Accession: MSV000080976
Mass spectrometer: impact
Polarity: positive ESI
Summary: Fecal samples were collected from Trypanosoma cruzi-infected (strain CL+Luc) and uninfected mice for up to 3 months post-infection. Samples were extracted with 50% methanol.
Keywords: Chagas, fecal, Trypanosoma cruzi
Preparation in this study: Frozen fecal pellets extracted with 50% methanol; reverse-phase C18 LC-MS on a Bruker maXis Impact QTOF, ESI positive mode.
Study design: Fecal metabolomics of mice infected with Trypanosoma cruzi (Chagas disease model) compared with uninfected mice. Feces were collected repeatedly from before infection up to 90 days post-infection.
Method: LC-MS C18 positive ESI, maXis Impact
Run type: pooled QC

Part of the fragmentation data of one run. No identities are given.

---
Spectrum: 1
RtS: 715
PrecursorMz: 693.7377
peakList:
  - [216.925, 38]
  - [226.955, 83]
  - [409.269, 27]
  - [447.294, 32]
  - [496.329, 31]
  - [525.355, 38]
  - [554.372, 37]
  - [583.389, 28]
  - [612.415, 40]
  - [641.440, 27]
  - [691.465, 90]
  - [691.723, 100]
  - [691.973, 53]
  - [692.223, 68]

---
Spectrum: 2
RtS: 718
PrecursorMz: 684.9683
peakList:
  - [216.924, 13]
  - [226.953, 11]
  - [409.270, 9]
  - [446.289, 11]
  - [496.337, 8]
  - [554.370, 10]
  - [554.873, 8]
  - [666.212, 11]
  - [670.209, 8]
  - [681.226, 11]
  - [681.471, 25]
  - [681.970, 8]
  - [683.453, 18]
  - [684.973, 100]

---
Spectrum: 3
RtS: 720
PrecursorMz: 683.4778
peakList:
  - [117.097, 12]
  - [226.955, 24]
  - [438.289, 13]
  - [475.306, 12]
  - [505.338, 11]
  - [555.385, 10]
  - [612.416, 10]
  - [665.950, 14]
  - [680.464, 62]
  - [680.723, 93]
  - [680.968, 100]
  - [681.217, 41]
  - [681.470, 40]
  - [681.720, 24]

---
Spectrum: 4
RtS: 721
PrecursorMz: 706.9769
peakList:
  - [117.097, 8]
  - [151.087, 10]
  - [216.926, 8]
  - [226.956, 11]
  - [409.271, 8]
  - [431.282, 9]
  - [438.286, 10]
  - [467.307, 13]
  - [496.331, 9]
  - [525.348, 11]
  - [554.373, 8]
  - [612.420, 8]
  - [703.476, 9]
  - [706.980, 100]

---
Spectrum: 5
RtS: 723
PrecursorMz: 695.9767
peakList:
  - [216.924, 7]
  - [226.955, 18]
  - [380.250, 9]
  - [389.254, 8]
  - [409.272, 12]
  - [438.286, 11]
  - [467.314, 8]
  - [496.329, 14]
  - [525.349, 9]
  - [554.883, 7]
  - [555.375, 9]
  - [583.394, 9]
  - [584.384, 7]
  - [695.975, 100]

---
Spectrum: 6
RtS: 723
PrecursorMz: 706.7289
peakList:
  - [117.095, 14]
  - [157.109, 6]
  - [409.272, 7]
  - [438.290, 6]
  - [467.316, 7]
  - [496.333, 6]
  - [505.337, 8]
  - [554.377, 10]
  - [584.394, 6]
  - [641.432, 7]
  - [702.980, 10]
  - [704.470, 15]
  - [704.968, 6]
  - [706.730, 100]

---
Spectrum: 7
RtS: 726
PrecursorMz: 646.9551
peakList:
  - [90.982, 56]
  - [216.927, 62]
  - [226.952, 67]
  - [389.253, 42]
  - [409.272, 82]
  - [431.297, 45]
  - [435.285, 42]
  - [438.287, 56]
  - [460.299, 54]
  - [518.353, 57]
  - [547.363, 54]
  - [554.376, 100]

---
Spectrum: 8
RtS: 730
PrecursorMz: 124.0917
peakList:
  - [64.933, 5]
  - [83.066, 29]
  - [106.073, 4]
  - [107.065, 11]
  - [121.092, 8]
  - [122.100, 13]
  - [124.091, 100]
